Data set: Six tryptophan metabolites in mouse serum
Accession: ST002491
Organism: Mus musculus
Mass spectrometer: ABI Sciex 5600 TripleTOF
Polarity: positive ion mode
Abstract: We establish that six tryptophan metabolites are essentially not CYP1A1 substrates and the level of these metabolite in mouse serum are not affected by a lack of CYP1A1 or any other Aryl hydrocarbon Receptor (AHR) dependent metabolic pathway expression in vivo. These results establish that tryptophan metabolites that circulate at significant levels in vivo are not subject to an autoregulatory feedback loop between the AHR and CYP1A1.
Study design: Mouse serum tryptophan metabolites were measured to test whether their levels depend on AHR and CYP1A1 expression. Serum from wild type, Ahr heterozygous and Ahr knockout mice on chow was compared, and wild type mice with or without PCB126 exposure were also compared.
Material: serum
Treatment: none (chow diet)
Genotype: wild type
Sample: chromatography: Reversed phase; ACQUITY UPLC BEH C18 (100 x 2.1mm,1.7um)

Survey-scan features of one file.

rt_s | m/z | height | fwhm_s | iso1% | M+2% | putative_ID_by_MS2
52 | 54.0085 | 5.7e3 | 57 | - | - |
55 | 110.0084 | 6.2e3 | 8 | - | - |
60 | 226.9514 | 3.3e4 | 13 | - | - |
60 | 158.9635 | 9.0e3 | 8 | - | - |
60 | 191.0765 | 1.5e3 | 16 | - | - |
65 | 203.0528 | 1.7e5 | 10 | - | - |
65 | 383.1172 | 4.9e4 | 8 | 14 | - |
65 | 140.0678 | 4.8e3 | 18 | - | - |
65 | 205.0577 | 3.9e3 | 16 | - | - |
67 | 427.0958 | 7.3e3 | 10 | 22 | 29 |
67 | 449.0765 | 4.1e3 | 8 | - | - |
67 | 325.1147 | 3.5e3 | 8 | 22 | - |
67 | 276.1203 | 2.1e3 | 8 | - | - |
70 | 144.1018 | 2.0e4 | 8 | - | - |
73 | 689.2124 | 3.5e3 | 10 | - | - |
78 | 160.1332 | 3.0e4 | 10 | - | - |
78 | 178.9923 | 1.5e3 | 10 | - | - |
80 | 397.1315 | 2.1e3 | 10 | - | - |
83 | 118.0859 | 3.0e4 | 8 | 6 | - |
83 | 217.0687 | 1.5e4 | 10 | - | - |
83 | 72.0805 | 1.4e4 | 8 | - | - |
83 | 63.9975 | 8.3e3 | 8 | - | - |
83 | 219.0979 | 1.8e3 | 10 | - | - |
86 | 79.0207 | 3.5e4 | 10 | 7 | 12 |
86 | 169.0354 | 6.5e3 | 10 | - | - |
86 | 130.0863 | 3.0e3 | 16 | - | - |
88 | 204.1234 | 1.3e5 | 8 | 10 | - |
88 | 137.0457 | 2.2e4 | 8 | - | - |
88 | 215.0161 | 1.7e4 | 10 | - | - |
88 | 308.0915 | 1.0e4 | 8 | - | - |
88 | 158.1173 | 8.1e3 | 8 | - | - |
88 | 280.1396 | 7.9e3 | 23 | - | - |
88 | 427.0959 | 2.7e3 | 18 | - | - |
88 | 286.1404 | 1.4e3 | 16 | - | - |
91 | 233.9822 | 2.0e3 | 18 | - | - |
93 | 153.0404 | 1.8e4 | 10 | 6 | - |
93 | 123.0546 | 6.8e3 | 13 | - | - |
96 | 484.1176 | 3.4e4 | 13 | - | - |
96 | 556.1377 | 1.1e4 | 13 | - | - |
99 | 130.0494 | 7.0e3 | 10 | - | - |
99 | 312.1134 | 5.0e3 | 10 | - | - |
101 | 248.1489 | 6.1e3 | 10 | - | - |
106 | 407.9985 | 1.7e4 | 10 | - | - |
106 | 101.0231 | 5.6e3 | 8 | - | - |
106 | 203.0524 | 2.6e3 | 23 | - | - |
106 | 141.0151 | 2.5e3 | 8 | - | - |
106 | 289.9722 | 1.8e3 | 8 | - | - |
106 | 162.9971 | 1.5e3 | 8 | - | - |
106 | 371.6047 | 1.4e3 | 10 | 45 | - |
111 | 268.1045 | 1.9e3 | 10 | - | - |
114 | 322.1068 | 1.8e3 | 10 | - | - |
124 | 262.0138 | 1.5e3 | 8 | - | - |
127 | 86.0961 | 1.5e4 | 13 | 7 | - |
127 | 386.1132 | 1.5e3 | 16 | - | - |
132 | 153.0651 | 1.6e3 | 10 | - | - |
140 | 132.1017 | 4.0e4 | 10 | 8 | 1 | C6H14NO2+
140 | 86.0961 | 1.2e4 | 10 | - | - |
140 | 154.0836 | 1.4e3 | 10 | - | - |
145 | 160.0756 | 2.0e4 | 13 | 12 | 2 |
145 | 177.1024 | 2.9e3 | 10 | - | - |
161 | 218.1387 | 2.5e4 | 10 | 12 | - |
163 | 307.0824 | 4.9e3 | 10 | 24 | - |
166 | 294.1546 | 1.2e4 | 8 | 15 | - |
166 | 276.1445 | 6.3e3 | 8 | 17 | - |
166 | 641.1534 | 1.4e3 | 10 | - | - |
166 | 316.1360 | 1.3e3 | 8 | - | - |
168 | 655.1699 | 3.1e3 | 8 | 32 | 18 |
171 | 173.0780 | 6.1e3 | 10 | - | - |
176 | 243.0835 | 1.5e3 | 10 | - | - |
184 | 166.0858 | 9.4e4 | 8 | - | - |
184 | 120.0801 | 7.5e4 | 8 | - | - |
184 | 149.0593 | 2.1e3 | 13 | - | - |
184 | 240.1031 | 1.6e3 | 8 | - | - |
187 | 380.1489 | 1.8e3 | 8 | - | - |
192 | 328.1389 | 1.7e3 | 13 | 22 | - |
197 | 384.1149 | 1.3e3 | 10 | 23 | - |
202 | 87.0801 | 5.9e3 | 10 | - | - |
202 | 205.0158 | 2.2e3 | 10 | - | - |
202 | 127.0727 | 2.1e3 | 10 | - | - |
212 | 225.0730 | 2.4e3 | 23 | 15 | - |
212 | 334.1341 | 1.9e3 | 8 | - | - |
218 | 217.1040 | 1.5e4 | 8 | - | - |
225 | 232.1541 | 5.6e4 | 8 | 12 | - |
233 | 188.0700 | 1.0e5 | 10 | - | - |
233 | 205.0970 | 8.8e4 | 8 | - | - |
233 | 189.0739 | 2.5e4 | 8 | - | - |
233 | 227.0791 | 6.7e3 | 16 | - | - |
233 | 130.0647 | 1.6e3 | 13 | - | - |
254 | 239.0894 | 1.5e3 | 10 | 11 | - |
262 | 195.0808 | 9.6e3 | 8 | 14 | - |
267 | 227.0892 | 4.9e4 | 8 | 10 | - |
267 | 169.0859 | 1.3e4 | 16 | 12 | - |
267 | 151.0753 | 9.1e3 | 10 | - | - |
267 | 123.0798 | 7.6e3 | 8 | 9 | - |
267 | 187.0964 | 3.9e3 | 13 | - | - |
267 | 258.0187 | 2.1e3 | 8 | - | - |
267 | 141.0906 | 1.4e3 | 16 | - | - |
272 | 137.0591 | 2.1e3 | 16 | - | - |
272 | 155.0703 | 1.7e3 | 16 | - | - |
285 | 213.0730 | 2.2e3 | 8 | - | - |
288 | 305.1569 | 5.3e3 | 10 | - | - |
298 | 316.2110 | 1.2e4 | 8 | - | - |
298 | 183.0620 | 5.3e3 | 8 | - | - |
298 | 246.1692 | 3.8e3 | 8 | 17 | - |
298 | 125.0586 | 1.6e3 | 10 | - | - |
301 | 202.0469 | 4.5e3 | 8 | 14 | - |
301 | 275.1458 | 3.0e3 | 10 | - | - |
303 | 253.1041 | 2.2e3 | 13 | - | - |
308 | 246.1693 | 5.1e3 | 8 | - | - |
308 | 211.0933 | 1.7e3 | 10 | - | - |
308 | 481.7004 | 1.5e3 | 8 | 45 | - |
311 | 257.0991 | 2.3e3 | 10 | - | - |
311 | 217.1058 | 1.6e3 | 10 | - | - |
321 | 209.0782 | 4.0e3 | 10 | 12 | - |
321 | 241.1044 | 2.0e3 | 16 | - | - |
329 | 227.0898 | 2.0e4 | 8 | 12 | - |
329 | 187.0969 | 1.0e4 | 8 | 11 | - |
329 | 299.0455 | 1.5e3 | 10 | - | - |
332 | 319.1736 | 2.6e3 | 10 | - | - |
334 | 241.1045 | 3.2e3 | 10 | - | - |
334 | 183.1011 | 1.4e3 | 18 | - | - |
339 | 227.0892 | 9.5e3 | 16 | - | - |
339 | 187.0963 | 4.5e3 | 13 | - | - |
345 | 209.0783 | 4.5e4 | 8 | - | - |
345 | 123.0798 | 5.0e3 | 8 | 12 | - |
345 | 169.0856 | 4.1e3 | 8 | - | - |
345 | 141.0907 | 3.4e3 | 10 | - | - |
345 | 151.0751 | 2.1e3 | 8 | - | - |
345 | 258.0187 | 1.6e3 | 13 | - | - |
345 | 95.0850 | 1.4e3 | 8 | - | - |
352 | 289.1626 | 2.5e3 | 13 | 17 | - |
355 | 285.1313 | 1.9e4 | 10 | 12 | - |
355 | 227.1277 | 6.0e3 | 13 | 12 | - |
355 | 245.1385 | 2.7e3 | 16 | - | - |
355 | 316.0601 | 1.3e3 | 16 | - | - |
358 | 153.0903 | 1.3e3 | 8 | - | - |
360 | 847.3227 | 8.3e3 | 13 | - | - |
360 | 843.3495 | 7.5e3 | 10 | - | - |
363 | 227.0880 | 1.8e3 | 13 | - | - |
365 | 770.3438 | 4.4e4 | 8 | - | - |
373 | 121.0643 | 1.4e3 | 16 | - | - |
376 | 197.0782 | 1.4e4 | 8 | - | - |
376 | 157.0857 | 6.5e3 | 8 | - | - |
376 | 111.0800 | 2.1e3 | 10 | - | - |
376 | 139.0748 | 1.5e3 | 8 | - | - |
378 | 333.1882 | 2.3e3 | 10 | 18 | - |
378 | 283.1145 | 1.6e3 | 10 | 13 | - |
381 | 255.1192 | 2.8e3 | 8 | - | - |
381 | 407.2243 | 1.7e3 | 10 | - | - |
381 | 197.1159 | 1.6e3 | 13 | - | - |
383 | 531.2769 | 1.7e3 | 16 | - | - |
391 | 241.1043 | 2.8e4 | 10 | 11 | - |
391 | 201.1119 | 1.7e4 | 8 | 10 | - |
396 | 260.1852 | 6.3e3 | 13 | - | - |
399 | 255.1201 | 3.2e3 | 8 | - | - |
399 | 197.1166 | 3.1e3 | 8 | - | - |
402 | 241.1044 | 9.5e3 | 8 | - | - |
402 | 377.2145 | 2.2e3 | 13 | 26 | - |
412 | 201.1119 | 5.7e3 | 21 | - | - |
415 | 241.1042 | 4.2e4 | 8 | 11 | - |
415 | 313.0607 | 2.9e3 | 8 | - | - |
422 | 223.0934 | 3.2e3 | 8 | 12 | - |
422 | 421.2400 | 2.0e3 | 13 | 12 | - |
430 | 109.1006 | 2.1e3 | 8 | - | - |
430 | 167.1041 | 1.9e3 | 8 | - | - |
435 | 441.1161 | 2.3e3 | 10 | - | - |
440 | 465.2682 | 1.4e3 | 13 | 24 | - |
453 | 211.0939 | 8.4e4 | 10 | 11 | - |
453 | 171.1014 | 8.1e4 | 10 | 10 | - |
453 | 430.1287 | 5.7e4 | 8 | 40 | - |
453 | 125.0955 | 4.6e4 | 10 | - | - |
453 | 421.1809 | 3.4e4 | 8 | - | - |
453 | 233.0761 | 8.5e3 | 10 | - | - |
453 | 143.1064 | 8.3e3 | 10 | - | - |
453 | 153.0910 | 7.0e3 | 8 | - | - |
453 | 399.1881 | 5.0e3 | 13 | - | - |
453 | 135.0801 | 4.4e3 | 8 | - | - |
456 | 283.0496 | 5.4e3 | 10 | - | - |
456 | 284.0572 | 2.9e3 | 10 | - | - |
459 | 215.1278 | 3.7e4 | 8 | - | - |
459 | 474.1544 | 2.0e3 | 8 | - | - |
461 | 313.1624 | 8.0e3 | 8 | 14 | - |
461 | 195.0990 | 3.9e3 | 10 | - | - |
461 | 311.1466 | 3.5e3 | 10 | - | - |
461 | 271.1544 | 1.5e3 | 16 | - | - |
466 | 255.1205 | 5.3e4 | 16 | 11 | - |
466 | 233.1383 | 5.5e3 | 10 | - | - |
466 | 185.1145 | 3.8e3 | 10 | - | - |
466 | 327.0764 | 2.6e3 | 13 | - | - |
466 | 277.1027 | 2.2e3 | 16 | - | - |
466 | 269.1367 | 2.0e3 | 10 | - | - |
469 | 846.4127 | 1.6e3 | 13 | - | - |
469 | 435.2564 | 1.6e3 | 13 | 8 | - |
474 | 273.1698 | 3.1e3 | 13 | - | - |
479 | 195.0989 | 3.3e3 | 10 | - | - |
482 | 977.9926 | 8.6e3 | 16 | - | - |
482 | 976.9892 | 6.7e3 | 10 | - | - |
482 | 990.9740 | 1.4e3 | 16 | - | - |
490 | 54.0084 | 7.5e3 | 474 | 2 | - |
503 | 195.0990 | 2.1e3 | 16 | - | - |
